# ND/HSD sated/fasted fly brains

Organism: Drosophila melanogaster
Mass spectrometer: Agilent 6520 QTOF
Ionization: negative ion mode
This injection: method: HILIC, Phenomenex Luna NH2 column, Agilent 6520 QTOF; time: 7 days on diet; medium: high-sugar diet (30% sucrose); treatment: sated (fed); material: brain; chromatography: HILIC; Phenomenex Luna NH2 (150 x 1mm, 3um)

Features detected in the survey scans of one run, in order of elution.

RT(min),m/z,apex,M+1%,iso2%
4.85,321.212,1.7e3,-,-
4.85,883.528,1.5e3,49,-
4.88,339.207,1.3e3,-,-
4.90,339.321,1.2e3,-,-
4.90,917.483,9.1e2,-,-
4.91,847.553,1.4e3,-,-
4.91,210.919,1.1e3,-,-
4.91,899.500,9.6e2,-,-
4.91,919.489,8.8e2,44,-
4.91,884.526,8.2e2,-,-
4.93,341.276,8.1e2,-,-
4.93,939.490,7.9e2,-,-
4.95,375.219,1.8e3,-,-
4.95,865.569,1.1e3,-,-
4.95,258.923,1.0e3,-,-
4.96,215.034,1.2e3,-,-
4.98,431.138,2.1e3,26,-
4.98,845.536,1.2e3,-,-
5.00,337.234,2.1e3,26,-
5.01,838.549,1.3e3,-,-
5.01,939.507,1.1e3,-,-
5.03,879.500,3.0e3,55,-
5.03,339.212,1.0e3,-,-
5.03,399.069,7.9e2,-,-
5.05,285.100,1.8e3,-,-
5.05,847.541,1.4e3,-,-
5.05,897.486,1.3e3,-,-
5.05,895.472,1.2e3,54,-
5.06,373.203,1.2e3,-,-
5.06,941.523,9.1e2,-,-
5.06,265.146,7.5e2,-,-
5.08,845.521,1.6e3,57,-
5.08,277.366,8.8e2,-,-
5.10,235.181,1.1e3,-,-
5.11,224.056,1.1e3,-,-
5.13,691.977,1.8e3,-,-
5.13,1176.237,1.7e3,-,-
5.13,423.105,1.0e3,-,-
5.13,807.989,8.8e2,-,-
5.13,855.980,8.8e2,-,-
5.13,336.900,8.3e2,-,-
5.15,193.052,9.5e2,-,-
5.16,809.513,2.9e3,42,14
5.16,349.205,2.2e3,26,-
5.18,877.484,1.1e3,-,-
5.18,821.524,9.4e2,-,-
5.20,297.244,2.6e3,-,-
5.20,843.504,8.1e2,72,-
5.21,251.202,9.5e2,-,-
5.23,293.181,2.1e3,-,-
5.28,311.177,1.9e3,-,-
5.28,239.200,1.2e3,-,-
5.28,233.046,7.7e2,-,-
5.30,803.472,8.8e2,-,-
5.30,121.029,8.7e2,-,-
5.31,310.206,1.1e3,-,-
5.31,459.310,8.0e2,-,-
5.33,781.486,8.8e2,48,-
5.35,239.127,1.4e3,-,-
5.35,379.246,1.4e3,-,-
5.35,360.265,1.0e3,-,-
5.35,249.034,9.9e2,-,-
5.36,779.474,1.9e3,44,-
5.36,477.391,1.7e3,35,-
5.36,327.162,9.4e2,-,-
5.36,326.188,9.1e2,-,-
5.38,267.196,1.9e3,-,-
5.38,453.288,1.3e3,-,-
5.38,439.273,1.2e3,-,-
5.38,289.221,8.0e2,-,-
5.40,345.170,1.9e3,31,-
5.40,779.469,1.7e3,51,-
5.40,423.123,9.9e2,-,-
5.40,385.075,9.3e2,-,-
5.40,235.179,9.1e2,-,-
5.40,745.551,7.6e2,-,-
5.41,569.317,2.4e3,-,-
5.45,402.130,1.1e3,-,-
5.45,790.249,8.0e2,-,-
5.46,789.248,1.8e3,34,-
5.46,311.179,1.8e3,-,-
5.46,361.146,1.1e3,-,-
5.46,621.097,9.6e2,-,-
5.46,401.055,9.1e2,-,-
5.46,570.322,8.4e2,-,-
5.48,715.514,8.1e2,-,-
5.48,134.972,8.0e2,-,-
5.48,292.892,7.7e2,-,-
5.51,448.137,1.7e3,-,-
5.51,712.491,9.2e2,-,-
5.55,176.046,1.4e3,-,-
5.55,210.924,1.3e3,-,-
5.60,214.188,7.8e2,-,-
5.61,156.946,9.6e2,-,-
5.63,249.035,8.6e2,-,-
5.63,288.907,7.7e2,-,-
5.66,247.043,2.0e3,-,-
5.68,381.079,7.6e2,-,-
5.70,435.083,9.7e2,-,-
5.71,233.043,1.1e3,-,-
5.73,714.507,2.0e3,-,-
5.73,199.083,1.9e3,-,-
5.73,727.546,1.6e3,-,-
5.73,423.040,1.1e3,-,-
5.73,249.030,1.1e3,-,-
5.73,417.067,7.6e2,-,-
5.80,286.911,1.3e3,-,-
5.80,415.040,7.8e2,-,-
5.81,215.035,1.4e3,-,-
5.83,683.224,2.0e3,-,-
5.85,1031.981,1.9e3,-,-
5.85,261.058,1.7e3,-,-
5.85,399.067,1.4e3,-,-
5.85,1030.012,1.3e3,-,-
5.85,807.995,9.4e2,-,-
5.86,715.513,9.4e2,-,-
5.88,116.072,1.0e3,-,-
5.90,336.894,1.3e3,-,-
5.90,730.568,1.1e3,39,-
5.90,404.105,1.0e3,-,-
5.91,402.132,1.4e3,32,-
5.91,249.032,1.2e3,-,-
5.91,705.205,7.6e2,-,-
5.93,208.934,2.4e3,-,-
5.93,421.043,1.1e3,-,-
5.93,192.901,8.9e2,-,-
5.93,177.042,7.7e2,-,-
5.93,288.911,7.6e2,-,-
5.93,379.245,7.6e2,-,-
5.95,421.037,1.2e3,-,-
5.96,423.040,1.3e3,-,-
5.98,201.035,7.6e2,-,-
6.00,423.108,1.6e3,-,-
6.00,233.924,8.4e2,-,-
6.05,247.046,2.1e3,-,-
6.05,404.101,9.1e2,-,-
6.08,343.114,2.1e3,-,-
6.08,210.924,1.6e3,-,-
6.08,258.921,1.5e3,-,-
6.08,270.881,1.4e3,-,-
6.08,215.033,1.2e3,-,-
6.08,423.103,1.1e3,-,-
6.10,176.982,1.2e3,-,-
6.10,385.073,1.2e3,-,-
6.10,364.098,9.3e2,-,-
6.10,717.528,9.2e2,50,-
6.10,233.926,7.6e2,-,-
6.11,171.138,1.5e3,-,-
6.13,185.154,2.1e3,-,-
6.13,269.246,7.9e2,-,-
6.15,138.019,9.6e2,-,-
6.16,284.270,9.0e2,-,-
6.16,176.930,8.7e2,-,-
6.18,336.898,1.6e3,-,-
6.20,205.158,8.6e2,-,-
6.21,282.084,1.1e3,-,-
6.21,229.210,8.4e2,-,-
6.23,423.106,9.1e2,-,-
6.26,831.501,7.6e2,-,-
6.28,173.957,1.7e3,-,-
6.28,249.027,1.1e3,-,-
6.30,687.543,1.3e3,57,-
6.31,164.071,2.3e3,19,-
6.31,258.923,1.1e3,-,-
6.31,280.262,9.1e2,-,-
6.31,404.106,8.0e2,-,-
6.33,1015.986,3.0e3,34,-
6.33,880.023,3.0e3,14,-
6.33,203.082,2.5e3,-,-
6.33,691.975,1.8e3,-,-
6.33,261.060,1.7e3,-,-
6.33,1031.984,1.7e3,-,-
6.33,794.008,1.3e3,-,-
6.33,1030.018,1.2e3,-,-
6.33,958.975,1.1e3,-,-
6.33,1034.993,9.0e2,-,-
6.33,1010.025,8.7e2,-,-
6.33,177.035,7.7e2,-,-
6.35,233.046,1.1e3,-,-
6.36,112.985,8.1e2,-,-
6.48,177.038,8.5e2,-,-
6.50,339.228,2.4e3,-,-
6.50,135.969,7.9e2,-,-
6.51,156.948,1.2e3,-,-
6.53,343.116,8.9e2,-,-
6.56,380.088,8.0e2,-,-
6.58,292.891,9.3e2,-,-
6.58,235.182,8.9e2,-,-
6.60,282.084,1.1e3,-,-
6.61,156.946,1.1e3,-,-
6.65,253.217,7.6e2,-,-
6.68,132.936,1.2e3,-,-
6.70,172.142,8.0e2,-,-
6.70,402.127,7.6e2,-,-
6.71,233.044,1.3e3,-,-
6.73,249.029,1.1e3,-,-
6.75,283.264,2.5e3,-,-
6.75,209.069,9.0e2,-,-
6.80,285.099,1.8e3,-,-
6.80,148.044,1.6e3,-,-
6.81,285.045,1.1e3,-,-
6.81,270.882,1.1e3,-,-
6.83,254.959,7.9e2,-,-
6.85,336.898,1.5e3,-,-
6.91,134.973,9.9e2,-,-
6.95,228.206,1.0e3,-,-
6.96,124.991,1.5e3,-,-
6.96,233.922,8.2e2,-,-
7.00,208.070,1.5e3,-,-
7.00,120.040,8.2e2,-,-
7.10,158.126,1.8e3,-,-
7.10,174.954,1.6e3,-,-
7.11,280.261,7.6e2,-,-
7.13,193.054,1.3e3,-,-
7.15,435.085,9.0e2,-,-
7.16,210.921,1.7e3,-,-
7.16,155.946,1.2e3,-,-
7.18,286.914,1.2e3,-,-
7.18,134.970,8.4e2,-,-
7.21,177.042,9.0e2,-,-
7.21,254.904,7.7e2,-,-
7.23,717.531,8.4e2,-,-
7.25,435.080,8.7e2,-,-
7.26,261.059,1.9e3,-,-
7.26,1031.983,1.3e3,-,-
7.26,120.038,1.3e3,-,-
7.26,706.994,8.4e2,-,-
7.28,194.940,2.0e3,-,-
7.28,286.910,1.3e3,-,-
7.28,156.948,1.3e3,-,-
7.28,292.890,1.0e3,-,-
7.35,729.558,1.3e3,-,-
7.38,288.908,8.7e2,-,-
7.41,270.880,1.3e3,-,-
7.43,174.952,1.5e3,-,-
7.43,138.941,9.1e2,-,-
7.43,129.091,7.8e2,-,-
7.50,743.541,1.2e3,-,-
7.50,156.946,1.1e3,-,-
7.51,194.939,2.2e3,-,-
7.53,254.957,7.9e2,-,-
7.55,116.963,2.4e3,-,-
7.55,435.082,8.7e2,-,-
7.60,859.531,8.6e2,-,-
7.65,192.902,1.0e3,-,-
7.65,254.902,9.3e2,-,-
7.68,115.075,1.2e3,-,-
7.70,207.011,1.4e3,-,-
7.70,121.030,8.7e2,-,-
7.73,1030.015,1.8e3,-,-
7.73,261.057,1.7e3,-,-
7.73,1031.978,1.5e3,-,-
7.73,968.995,1.1e3,-,-
7.73,807.990,9.2e2,-,-
7.73,730.570,9.0e2,-,-
7.80,88.041,8.5e2,-,-
7.81,258.921,1.5e3,-,-
7.83,210.922,1.6e3,-,-
7.83,292.890,1.1e3,-,-
7.83,98.952,9.6e2,-,-
7.83,233.047,9.5e2,-,-
7.86,206.009,1.4e3,-,-
7.86,284.269,7.8e2,-,-
7.90,270.879,1.1e3,-,-
7.90,401.128,1.1e3,-,-
7.91,174.955,1.5e3,-,-
7.91,286.910,1.3e3,-,-
7.93,192.903,1.0e3,-,-
7.95,254.903,8.1e2,-,-
7.96,156.949,1.2e3,-,-
7.96,176.931,9.5e2,-,-
7.96,212.075,7.5e2,-,-
7.98,249.033,9.6e2,-,-
8.00,247.045,2.1e3,-,-
8.10,176.928,1.1e3,-,-
8.11,744.551,7.7e2,60,-
8.16,110.976,8.6e2,-,-
8.20,267.073,2.1e3,-,-
8.20,233.044,1.3e3,-,-
8.21,1015.980,2.0e3,17,-
8.21,691.975,1.7e3,-,-
8.21,958.970,1.1e3,-,-
8.21,807.985,9.3e2,-,-
8.25,292.892,7.8e2,-,-
8.26,156.951,8.5e2,-,-
8.31,729.563,1.0e3,-,-
8.36,122.968,9.1e2,-,-
8.38,599.318,1.0e3,-,-
8.38,177.039,7.7e2,-,-
8.41,182.011,8.4e2,-,-
8.45,318.099,1.0e3,-,-
8.48,1015.992,1.0e3,-,-
8.51,176.929,8.6e2,-,-
8.53,138.942,8.8e2,-,-
8.56,210.914,1.2e3,-,-
8.60,597.304,2.9e3,38,-
8.61,267.075,1.4e3,-,-
8.61,800.572,8.5e2,-,-
8.63,129.092,1.9e3,-,-
8.63,61.989,1.2e3,-,-
8.63,94.982,7.8e2,-,-
8.65,210.917,1.2e3,-,-
8.66,836.540,1.0e3,48,-
8.66,258.922,9.5e2,-,-
8.66,208.934,7.7e2,-,-
8.68,316.116,2.8e3,13,-
8.70,352.082,8.8e2,-,-
8.71,208.071,1.2e3,-,-
8.73,595.288,2.5e3,-,-
8.73,247.049,9.9e2,-,-
8.73,258.918,9.2e2,-,-
8.75,171.006,1.5e3,-,-
8.75,800.554,7.7e2,-,-
8.78,772.548,2.3e3,50,-
8.78,811.529,1.7e3,-,-
8.80,770.531,1.8e3,47,-
8.81,318.095,1.5e3,-,-
8.81,800.545,7.9e2,57,-
8.83,826.493,1.5e3,-,-
8.83,846.483,1.0e3,48,59
8.83,571.285,7.9e2,-,-
8.83,596.289,7.6e2,-,-
8.85,593.274,1.0e3,-,-
8.86,824.482,3.3e3,42,-
8.90,844.483,1.0e3,51,-
8.91,242.079,1.8e3,-,-
8.93,699.494,1.8e3,-,-
8.95,774.530,1.5e3,-,-
8.98,822.467,2.9e3,45,-
8.98,569.272,2.0e3,33,-
9.00,697.480,1.6e3,46,-
9.00,281.248,1.1e3,-,-
9.00,844.471,9.2e2,-,-
9.01,235.180,1.3e3,-,-
9.01,842.459,1.1e3,54,-
9.01,155.947,8.5e2,-,-
9.01,256.233,8.0e2,-,-
9.03,235.182,1.3e3,-,-
9.03,281.253,1.1e3,-,-
9.05,820.451,3.0e3,50,-
9.05,183.013,2.9e3,-,-
9.05,695.464,1.8e3,48,-
9.05,199.168,1.1e3,-,-
9.06,772.514,2.3e3,60,-
9.08,279.230,7.8e2,-,-
9.10,818.437,3.4e3,-,-
9.10,983.997,1.8e3,-,-
9.10,694.450,1.1e3,-,-
9.10,181.068,9.5e2,-,-
9.10,120.038,8.0e2,-,-
9.15,693.449,2.3e3,-,-
9.15,277.215,8.0e2,-,-
9.16,817.429,1.3e3,-,-
9.18,819.442,1.6e3,-,-
9.18,691.433,1.4e3,38,-
9.18,840.444,1.3e3,50,-
9.18,768.480,1.0e3,-,-
9.18,413.208,7.8e2,-,-
9.20,735.498,1.4e3,-,-
9.20,796.452,1.0e3,43,-
9.20,258.924,8.3e2,-,-
9.21,483.117,1.0e3,-,-
9.21,1034.990,7.6e2,-,-
9.23,794.444,1.1e3,-,-
9.23,182.133,8.9e2,-,-
9.25,734.494,3.2e3,-,-
9.25,816.426,2.4e3,-,-
9.25,776.449,1.8e3,46,-
9.25,838.434,1.1e3,-,-
9.30,731.470,1.6e3,-,-
9.30,1031.983,7.7e2,-,-
9.30,794.007,7.7e2,-,-
9.35,730.466,3.4e3,-,-
9.36,795.933,8.2e2,-,-
9.38,810.516,8.2e2,-,-
9.41,728.450,1.8e3,48,-
9.41,193.053,1.2e3,-,-
9.41,706.469,8.0e2,-,-
9.43,176.044,1.9e3,-,-
9.43,285.099,1.6e3,-,-
9.43,483.113,1.5e3,-,-
9.43,193.056,1.0e3,-,-
9.43,822.469,8.8e2,-,-
9.43,819.437,8.2e2,-,-
9.45,136.936,3.0e3,-,-
9.45,115.076,1.6e3,-,-
9.45,174.956,1.5e3,-,-
9.45,258.920,1.3e3,-,-
9.45,134.972,1.2e3,-,-
9.45,132.936,1.1e3,-,-
9.45,138.941,7.7e2,-,-
9.46,208.934,3.1e3,-,-
9.46,210.925,2.1e3,-,-
9.46,270.881,1.4e3,-,-
9.46,233.045,1.3e3,-,-
9.48,247.044,2.8e3,-,-
9.48,194.938,2.4e3,-,-
9.48,176.982,1.8e3,-,-
9.48,249.032,1.3e3,-,-
9.48,156.949,1.2e3,-,-
